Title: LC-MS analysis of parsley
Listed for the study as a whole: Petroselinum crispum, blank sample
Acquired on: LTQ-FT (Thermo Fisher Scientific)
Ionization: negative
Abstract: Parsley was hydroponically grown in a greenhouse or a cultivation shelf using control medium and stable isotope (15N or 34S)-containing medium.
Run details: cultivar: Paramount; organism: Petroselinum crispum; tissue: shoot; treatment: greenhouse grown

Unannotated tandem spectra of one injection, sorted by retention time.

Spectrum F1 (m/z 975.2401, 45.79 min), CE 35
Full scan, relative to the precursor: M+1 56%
957.3677 (948), 956.3994 (999), 947.4793 (318), 945.7093 (244), 930.5352 (685), 913.3100 (220), 894.5532 (145), 853.6385 (271), 839.6768 (259), 799.2902 (183), 667.5455 (590), 665.4377 (183), 601.5191 (417), 410.9847 (438), 366.9213 (856)

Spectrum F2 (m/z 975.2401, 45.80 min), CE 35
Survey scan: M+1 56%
958.6990 (999), 957.3808 (954), 800.4876 (393), 799.4868 (255), 667.3693 (157), 666.6257 (123), 505.2904 (124), 411.9699 (78)

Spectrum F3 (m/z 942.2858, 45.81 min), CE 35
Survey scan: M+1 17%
924.3806 (821), 911.0263 (286), 898.3357 (147), 836.4433 (105), 834.3182 (94), 824.4171 (192), 814.5068 (246), 779.9882 (999), 776.9550 (211), 766.6958 (586), 749.2933 (126), 689.4977 (158), 484.0594 (127), 470.4409 (126), 312.2556 (138)

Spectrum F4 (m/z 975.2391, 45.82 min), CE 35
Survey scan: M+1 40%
957.1865 (999), 913.0472 (88), 912.3582 (163), 799.4667 (318), 796.7390 (88), 667.8076 (119), 649.1295 (163), 467.3290 (66)

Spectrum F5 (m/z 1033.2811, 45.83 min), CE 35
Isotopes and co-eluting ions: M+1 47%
715.6772 (999)

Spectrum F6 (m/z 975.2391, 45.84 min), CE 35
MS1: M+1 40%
958.3297 (999), 957.4739 (670), 945.0115 (186), 940.3355 (114), 886.6899 (148), 843.7556 (312), 839.7219 (226), 814.4057 (105), 800.0740 (344), 799.2256 (628), 798.4656 (183), 797.7286 (104), 637.4424 (113)

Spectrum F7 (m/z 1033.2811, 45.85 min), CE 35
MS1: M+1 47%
1001.5438 (999)

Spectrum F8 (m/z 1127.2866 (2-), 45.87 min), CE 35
1109.1174 (34), 1097.4683 (58), 1096.4658 (60), 905.3495 (63), 605.2552 (96), 563.1410 (999)

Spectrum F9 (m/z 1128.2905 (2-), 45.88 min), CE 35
564.1879 (647), 563.1832 (999)

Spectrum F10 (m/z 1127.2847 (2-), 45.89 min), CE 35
655.4092 (39), 639.3286 (94), 563.1269 (999)

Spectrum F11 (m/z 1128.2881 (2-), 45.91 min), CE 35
1109.8777 (80), 857.1257 (113), 564.2369 (215), 563.1526 (999)

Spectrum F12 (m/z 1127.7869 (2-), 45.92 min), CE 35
563.2140 (999)

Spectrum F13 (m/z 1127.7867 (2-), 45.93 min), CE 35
563.2433 (999)

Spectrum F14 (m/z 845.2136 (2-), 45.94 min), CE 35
827.5087 (999), 826.5610 (644), 809.6292 (61), 785.5445 (72), 783.5533 (72), 781.9858 (30), 765.5441 (30), 764.6945 (74), 683.5368 (72), 669.4467 (391), 668.3872 (63), 667.6049 (47), 666.5815 (32), 665.4542 (243), 507.5186 (207), 506.4985 (80), 505.5756 (40), 345.4153 (29)

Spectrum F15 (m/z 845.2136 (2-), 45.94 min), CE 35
1127.2422 (39), 828.5272 (144), 827.4370 (999), 809.4988 (52), 785.2485 (55), 765.6301 (190), 709.6121 (78), 684.4632 (37), 683.3495 (42), 682.4990 (31), 670.5396 (82), 669.4091 (415), 665.4165 (219), 651.3214 (39), 635.9391 (31), 507.4371 (123), 475.5479 (35), 345.4894 (72)

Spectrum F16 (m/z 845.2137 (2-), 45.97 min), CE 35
827.5013 (999), 826.3340 (445), 809.3845 (29), 784.3231 (32), 783.1242 (29), 765.7248 (32), 764.9969 (25), 708.4857 (31), 683.3802 (45), 682.4789 (36), 669.4438 (154), 668.4852 (110), 667.3575 (33), 665.2855 (141), 507.3681 (258), 506.5225 (70), 345.4297 (67), 344.3560 (62)

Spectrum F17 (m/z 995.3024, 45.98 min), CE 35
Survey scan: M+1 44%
563.3877 (999)

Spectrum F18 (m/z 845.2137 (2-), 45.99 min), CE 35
1127.2488 (58), 1126.6252 (368), 828.3967 (188), 827.3745 (999), 809.4875 (44), 785.4835 (63), 765.7399 (52), 725.6590 (34), 670.4880 (33), 669.3833 (360), 665.4003 (175), 621.4244 (37), 563.2028 (656), 507.3223 (201), 489.5999 (22), 345.4312 (32), 269.1281 (28)

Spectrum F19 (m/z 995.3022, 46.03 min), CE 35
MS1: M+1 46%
563.2412 (999)

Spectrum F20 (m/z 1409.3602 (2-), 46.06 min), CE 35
1388.7494 (999)

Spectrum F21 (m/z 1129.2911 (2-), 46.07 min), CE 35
565.2245 (82), 564.2618 (999), 563.1489 (861)

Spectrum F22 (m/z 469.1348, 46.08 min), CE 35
407.1480 (53), 367.1013 (206), 325.0889 (999), 305.1673 (39), 162.9713 (67)

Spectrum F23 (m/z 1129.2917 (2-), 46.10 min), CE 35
952.6569 (30), 565.2218 (158), 564.2135 (750), 563.2192 (999), 431.3146 (26)

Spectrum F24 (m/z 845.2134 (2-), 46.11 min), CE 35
828.4391 (347), 827.3734 (999), 783.5623 (56), 765.6967 (45), 753.5885 (28), 749.4252 (27), 685.4755 (29), 683.5772 (113), 670.3203 (121), 669.3206 (250), 667.3307 (40), 666.5677 (44), 665.6036 (86), 651.7303 (43), 508.3185 (36), 507.4321 (51), 490.4429 (40), 337.0359 (40)

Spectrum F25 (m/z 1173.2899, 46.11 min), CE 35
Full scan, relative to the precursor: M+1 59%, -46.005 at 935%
1153.3777 (999), 889.3535 (657)

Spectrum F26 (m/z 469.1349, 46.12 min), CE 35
407.1875 (40), 367.0804 (276), 325.1378 (999), 305.1119 (36), 163.1316 (67), 161.0372 (21)

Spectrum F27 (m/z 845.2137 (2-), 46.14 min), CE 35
1127.8206 (234), 1127.1395 (233), 1126.5095 (156), 828.4678 (586), 827.4612 (999), 784.5853 (37), 710.5930 (75), 683.7626 (72), 670.5106 (177), 669.4989 (343), 603.7046 (38), 564.2269 (166), 563.2585 (220), 508.3551 (147), 507.3162 (185), 475.3873 (39), 453.1659 (48), 435.0071 (63)

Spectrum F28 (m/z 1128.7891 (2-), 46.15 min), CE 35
564.1606 (875), 563.1743 (999)

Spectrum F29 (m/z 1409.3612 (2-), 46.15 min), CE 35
1392.2593 (999)

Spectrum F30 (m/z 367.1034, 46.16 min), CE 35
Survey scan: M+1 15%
307.0699 (264), 203.0477 (81), 163.0574 (413), 161.1319 (62), 119.0782 (999), 117.0042 (72)

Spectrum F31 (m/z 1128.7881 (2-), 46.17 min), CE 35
564.2622 (873), 563.2047 (999)

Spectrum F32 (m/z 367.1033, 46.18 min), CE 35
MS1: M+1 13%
307.1047 (324), 280.9397 (25), 202.8092 (33), 162.9585 (261), 160.9774 (30), 119.0268 (999)

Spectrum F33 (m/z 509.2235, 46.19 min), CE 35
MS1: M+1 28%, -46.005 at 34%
491.3956 (117), 463.2286 (999), 449.2766 (25), 355.0928 (43), 347.2787 (29), 337.1848 (139), 235.1510 (47), 192.9865 (245)

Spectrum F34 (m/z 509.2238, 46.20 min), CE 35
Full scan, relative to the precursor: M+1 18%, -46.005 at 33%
494.3026 (43), 491.3452 (442), 467.4995 (34), 466.5673 (80), 465.2520 (39), 463.8285 (35), 463.2160 (288), 449.2610 (145), 448.2934 (79), 355.0765 (193), 347.4124 (128), 337.2084 (583), 329.3755 (47), 287.3074 (41), 255.2091 (60), 235.0786 (222), 193.0762 (999), 172.9532 (39)

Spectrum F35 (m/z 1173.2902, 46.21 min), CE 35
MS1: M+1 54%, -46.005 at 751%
610.4532 (999)

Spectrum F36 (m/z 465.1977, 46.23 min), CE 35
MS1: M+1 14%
447.2665 (999), 429.3361 (37), 405.1244 (203), 403.2088 (173), 385.2407 (54), 347.2519 (80), 335.1836 (227), 333.1870 (559), 332.1840 (406), 331.1778 (142), 303.2411 (114), 293.0709 (38), 289.1780 (139), 233.0918 (83), 175.0546 (201), 161.0807 (174), 158.9695 (40), 157.0461 (64)

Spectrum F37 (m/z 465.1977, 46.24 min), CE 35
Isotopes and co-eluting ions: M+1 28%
447.2694 (999), 405.1075 (569), 403.2405 (135), 385.3120 (115), 337.0754 (70), 335.1417 (393), 333.3463 (842), 332.2364 (589), 331.2757 (306), 303.3442 (377), 302.2206 (70), 294.1440 (121), 293.1606 (90), 289.1591 (98), 174.9403 (451), 160.9521 (210), 157.0680 (166), 148.9022 (103)

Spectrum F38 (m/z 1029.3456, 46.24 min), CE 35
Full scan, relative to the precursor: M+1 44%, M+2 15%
1011.2581 (623), 1010.3113 (498), 985.1140 (641), 981.2279 (999), 943.1194 (330), 853.5715 (307), 465.4271 (526), 417.0929 (451)

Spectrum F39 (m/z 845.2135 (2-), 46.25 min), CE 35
830.2810 (80), 829.4866 (215), 828.3677 (999), 816.4650 (129), 802.3972 (346), 766.5165 (102), 746.8055 (131), 738.7047 (105), 684.2108 (216), 683.3865 (117), 670.5497 (665), 669.4554 (132), 606.4738 (109), 565.2080 (82), 564.1833 (100), 399.9994 (85), 399.0838 (162), 345.2881 (94)

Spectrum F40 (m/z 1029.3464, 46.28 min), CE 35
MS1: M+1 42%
985.3423 (302), 941.7285 (580), 563.1344 (885), 465.1196 (999), 417.2263 (497)

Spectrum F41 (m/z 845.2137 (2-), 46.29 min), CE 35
1127.6375 (86), 829.4098 (505), 828.4348 (999), 816.4302 (139), 810.2668 (99), 802.2732 (104), 786.7576 (187), 784.4152 (95), 684.2849 (327), 683.4584 (242), 670.5226 (270), 669.5576 (96), 564.2027 (90), 563.3367 (240), 508.4496 (119), 486.2791 (93), 447.4915 (94), 417.8046 (130)

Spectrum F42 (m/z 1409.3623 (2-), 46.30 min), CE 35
1411.0470 (529), 1392.8491 (999), 1380.3867 (830), 562.8789 (560)

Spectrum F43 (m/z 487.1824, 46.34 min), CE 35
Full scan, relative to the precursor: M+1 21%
469.3249 (920), 427.3178 (755), 425.0854 (141), 407.4085 (132), 399.1765 (999), 381.3404 (110), 369.3336 (130), 355.0262 (147), 337.2500 (213), 335.1471 (141), 325.0657 (165), 276.9552 (100), 275.1749 (107), 235.0107 (155), 192.9605 (246), 174.9973 (508), 173.0325 (275), 157.0347 (125)

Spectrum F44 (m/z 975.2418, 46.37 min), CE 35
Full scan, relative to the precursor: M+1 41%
957.5054 (999), 956.7813 (454), 945.1958 (55), 939.6878 (56), 913.5908 (117), 912.5515 (66), 895.6735 (54), 889.1243 (65), 857.7109 (57), 816.2322 (108), 799.4847 (753), 798.4959 (131), 781.4806 (82), 780.3204 (56), 737.7502 (76), 667.3046 (138), 637.5091 (179), 535.1744 (93)

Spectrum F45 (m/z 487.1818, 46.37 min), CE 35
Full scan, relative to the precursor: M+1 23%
469.3389 (997), 443.3748 (76), 427.2094 (991), 425.2796 (74), 399.1461 (999), 381.2105 (88), 369.2950 (204), 355.1016 (301), 337.1203 (121), 325.2367 (337), 235.1151 (247), 215.1522 (86), 193.0036 (410), 174.9238 (377), 173.1292 (339), 161.0145 (206), 156.8202 (148), 149.0494 (71)

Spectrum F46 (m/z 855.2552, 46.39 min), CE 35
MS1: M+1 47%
837.3032 (342), 836.2014 (86), 822.1812 (98), 813.5392 (109), 810.9831 (522), 795.4111 (999), 793.7220 (150), 767.2806 (116), 765.2050 (89), 737.0115 (174), 724.3153 (113), 719.1345 (114), 693.3329 (607), 679.3155 (607), 675.3505 (499), 639.4790 (112), 563.3080 (162), 457.2851 (140)

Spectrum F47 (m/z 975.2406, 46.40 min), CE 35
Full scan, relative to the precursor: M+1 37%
957.3691 (999), 956.5066 (158), 945.1917 (112), 915.8112 (67), 913.5441 (35), 870.7768 (26), 843.4508 (69), 799.4902 (310), 798.6467 (104), 781.4618 (59), 775.4385 (39), 763.5207 (26), 668.2442 (26), 667.3200 (97), 665.5131 (95), 647.3077 (23), 637.4572 (64), 401.2036 (23)

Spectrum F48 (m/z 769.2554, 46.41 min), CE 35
751.4448 (588), 727.2715 (539), 726.6078 (509), 725.3994 (653), 709.1808 (999), 707.1621 (328), 694.4643 (228), 689.5468 (476), 685.3156 (202), 639.0417 (238), 607.3162 (168), 593.1608 (782), 541.2476 (327), 367.0795 (219), 355.4235 (241), 354.0087 (169), 270.0803 (295), 269.0715 (416)

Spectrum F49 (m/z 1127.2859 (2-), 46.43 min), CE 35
1109.3406 (47), 1083.2510 (105), 1064.4341 (50), 1039.3501 (42), 1005.7770 (26), 854.3794 (49), 655.0729 (32), 563.2269 (999)

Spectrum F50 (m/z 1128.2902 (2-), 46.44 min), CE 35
1109.3022 (21), 1084.4338 (42), 1067.4138 (26), 1042.3518 (23), 982.1105 (22), 952.2599 (36), 868.9540 (36), 844.7778 (32), 619.2195 (25), 564.2152 (332), 563.1207 (999), 545.3661 (38)

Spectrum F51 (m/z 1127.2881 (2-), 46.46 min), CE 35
1109.3553 (113), 1083.2957 (21), 1065.1465 (27), 950.1327 (41), 947.4497 (92), 907.5913 (24), 837.5498 (52), 695.1534 (26), 676.4509 (23), 660.9629 (33), 563.1946 (999), 447.0124 (36)

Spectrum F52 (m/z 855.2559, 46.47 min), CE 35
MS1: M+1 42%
837.3035 (678), 836.5278 (204), 822.2617 (284), 811.2066 (305), 810.5344 (475), 795.2912 (612), 793.6545 (124), 792.4164 (144), 767.4288 (317), 766.2206 (231), 735.2623 (164), 707.1245 (139), 693.4654 (667), 679.2711 (752), 675.3077 (178), 633.3647 (130), 517.3533 (139), 382.8894 (999)

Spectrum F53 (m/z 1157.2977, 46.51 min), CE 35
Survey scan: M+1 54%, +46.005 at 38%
1139.3635 (116), 1124.4946 (33), 1113.7089 (26), 1112.7823 (113), 1018.2966 (45), 981.2302 (68), 906.1018 (129), 863.2197 (31), 644.9523 (43), 593.1445 (674), 563.2108 (999)

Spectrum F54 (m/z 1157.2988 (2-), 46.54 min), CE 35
1129.2366 (31), 1113.1984 (30), 1109.6395 (24), 1066.0789 (31), 1054.2563 (43), 980.4817 (29), 871.5808 (22), 863.0748 (38), 859.3472 (36), 617.3651 (33), 593.1365 (476), 563.1497 (999), 477.8627 (33), 430.2968 (23)

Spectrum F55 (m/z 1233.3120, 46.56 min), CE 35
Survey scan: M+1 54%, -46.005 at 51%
1212.7529 (999), 1188.9132 (188), 1171.6664 (126), 1166.6271 (267), 1056.1776 (194), 1053.5028 (182), 982.8982 (757), 924.6371 (291), 911.6782 (477), 765.3039 (279), 751.0398 (170), 636.7338 (260), 539.4021 (158), 521.0531 (304), 476.5275 (146), 413.0507 (169)

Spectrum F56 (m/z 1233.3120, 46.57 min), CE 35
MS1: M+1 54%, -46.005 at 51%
1217.7698 (699), 1214.3989 (481), 1058.4452 (399), 1032.5315 (999), 847.5735 (599), 826.9666 (434), 808.4531 (448), 699.6498 (227), 693.2133 (372)

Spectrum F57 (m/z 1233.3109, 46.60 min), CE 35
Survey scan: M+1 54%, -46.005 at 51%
1213.5204 (999), 873.6200 (546), 617.1290 (694), 615.2150 (843), 563.5362 (646)

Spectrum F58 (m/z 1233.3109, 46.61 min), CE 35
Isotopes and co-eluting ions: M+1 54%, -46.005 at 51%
1202.3997 (450), 1058.4746 (999), 606.3565 (264)

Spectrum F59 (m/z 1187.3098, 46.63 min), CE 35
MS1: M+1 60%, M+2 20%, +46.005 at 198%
1170.3572 (475), 1169.2340 (454), 1144.1875 (140), 1127.1954 (108), 1037.3552 (596), 935.4154 (485), 918.5607 (636), 888.2257 (129), 882.6539 (281), 624.3740 (382), 594.3828 (999), 593.0724 (669), 573.3800 (237), 490.0015 (184)

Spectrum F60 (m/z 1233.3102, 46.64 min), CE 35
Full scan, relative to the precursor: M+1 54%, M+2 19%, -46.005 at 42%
1187.2067 (839), 1073.3840 (448), 1023.6166 (449), 918.9370 (999), 731.1199 (660), 703.2437 (240)

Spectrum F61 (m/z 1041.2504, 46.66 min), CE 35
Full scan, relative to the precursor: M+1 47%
1023.2493 (164), 997.4282 (133), 927.7297 (157), 926.2733 (144), 879.3098 (216), 877.1200 (256), 865.8785 (603), 825.1510 (266), 609.3456 (446), 604.3941 (409), 593.4712 (153), 562.9895 (147), 503.1247 (370), 450.3204 (233), 449.3623 (999), 447.4850 (153), 433.2713 (246), 430.9108 (133)

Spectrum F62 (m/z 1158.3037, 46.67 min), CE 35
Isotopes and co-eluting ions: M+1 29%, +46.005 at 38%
1140.3627 (106), 1122.3442 (313), 1110.5300 (334), 1104.0911 (214), 1037.2690 (78), 1029.5579 (238), 948.4561 (320), 864.0042 (226), 796.2019 (192), 633.5209 (92), 594.3497 (999), 593.2707 (659), 564.1411 (655), 563.2217 (433), 562.3409 (71)

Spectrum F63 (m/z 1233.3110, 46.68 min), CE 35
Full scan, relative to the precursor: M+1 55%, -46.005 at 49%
1199.6227 (189), 1190.5751 (999), 1105.0883 (231), 824.9880 (252), 824.2732 (162), 700.6555 (289), 672.6768 (380), 671.6730 (176)

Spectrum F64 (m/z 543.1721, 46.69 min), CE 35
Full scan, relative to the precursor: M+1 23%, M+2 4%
525.2126 (31), 421.1819 (999), 403.0829 (262), 385.1577 (47), 359.2014 (27)

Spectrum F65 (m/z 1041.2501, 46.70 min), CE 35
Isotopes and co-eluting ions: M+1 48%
1023.4917 (617), 1022.5254 (294), 1004.0192 (122), 996.3364 (98), 962.1113 (151), 919.0328 (233), 887.6025 (70), 865.2803 (999), 860.5165 (292), 778.2966 (82), 625.4984 (377), 615.1729 (116), 608.3088 (64), 581.0454 (283), 564.1675 (87), 563.2928 (115), 447.1686 (417), 431.4009 (64)

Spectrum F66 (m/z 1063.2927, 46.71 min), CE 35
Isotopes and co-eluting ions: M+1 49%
1045.4294 (202), 1031.3298 (202), 1003.7660 (500), 977.1882 (425), 960.1212 (313), 914.3361 (185), 886.5909 (202), 869.4904 (999), 859.3146 (238), 850.4081 (312), 777.0848 (275), 648.3448 (367), 615.0999 (443), 563.6639 (622)

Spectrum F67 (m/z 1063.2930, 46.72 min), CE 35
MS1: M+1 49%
1019.4246 (542), 1015.2959 (146), 1001.6624 (79), 943.2861 (126), 900.4617 (98), 887.8182 (729), 886.2618 (999), 883.4576 (233), 873.6718 (126), 869.5363 (88), 866.2843 (281), 863.9857 (361), 829.3800 (191), 792.9392 (281), 649.4666 (203), 469.2928 (97), 447.2778 (223), 397.1172 (717)

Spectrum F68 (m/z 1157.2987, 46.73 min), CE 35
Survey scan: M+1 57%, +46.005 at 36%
1110.1333 (54), 1097.8894 (84), 1068.4066 (42), 1066.5835 (75), 1037.6677 (150), 974.4167 (52), 942.1172 (112), 846.5031 (119), 845.2361 (47), 834.1324 (167), 753.5918 (70), 725.2712 (98), 642.2153 (107), 593.0735 (269), 564.1740 (384), 563.2308 (999), 550.6655 (79)

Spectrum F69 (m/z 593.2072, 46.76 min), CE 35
549.2988 (123), 473.1516 (35), 461.1149 (150), 447.0703 (23), 341.1349 (40), 299.1103 (999), 285.0945 (97), 284.0673 (260)

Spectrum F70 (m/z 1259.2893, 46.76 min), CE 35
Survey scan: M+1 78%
1240.9055 (323), 1226.3558 (262), 1199.2732 (999), 1198.3239 (643), 1153.2749 (275), 1096.2576 (799), 938.3456 (379), 627.5284 (404), 577.8929 (145), 419.1271 (159)

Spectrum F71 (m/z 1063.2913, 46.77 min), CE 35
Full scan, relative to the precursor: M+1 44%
1020.1687 (366), 1015.6351 (344), 1001.4862 (586), 990.7078 (188), 920.7335 (251), 888.2449 (843), 887.3446 (999), 866.3016 (387), 791.2272 (376), 705.5121 (105), 691.3109 (384), 684.1878 (210), 473.2456 (347), 448.2903 (105), 447.1736 (214), 432.2272 (209), 413.1723 (107), 374.2198 (500)

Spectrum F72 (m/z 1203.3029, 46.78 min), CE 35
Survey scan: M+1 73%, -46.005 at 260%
1185.0750 (652), 1183.1770 (935), 1159.1024 (687), 1152.2759 (215), 1144.0901 (460), 1109.0681 (240), 1083.4680 (442), 1001.4963 (999), 941.1589 (296), 933.2145 (622), 905.6787 (236), 779.6501 (467), 726.6562 (321), 623.2280 (121), 598.0999 (363), 526.5951 (165)

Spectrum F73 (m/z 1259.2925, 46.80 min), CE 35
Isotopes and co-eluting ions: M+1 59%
1241.4257 (761), 1163.3977 (408), 1097.5963 (382), 1021.3114 (470), 921.7983 (318), 815.4996 (290), 665.1028 (999), 622.9335 (240)

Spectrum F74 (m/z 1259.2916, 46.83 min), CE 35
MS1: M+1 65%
1230.6199 (463), 1132.4104 (999), 1097.5514 (416), 961.4589 (109), 817.0482 (415), 665.9229 (339), 428.2976 (232)
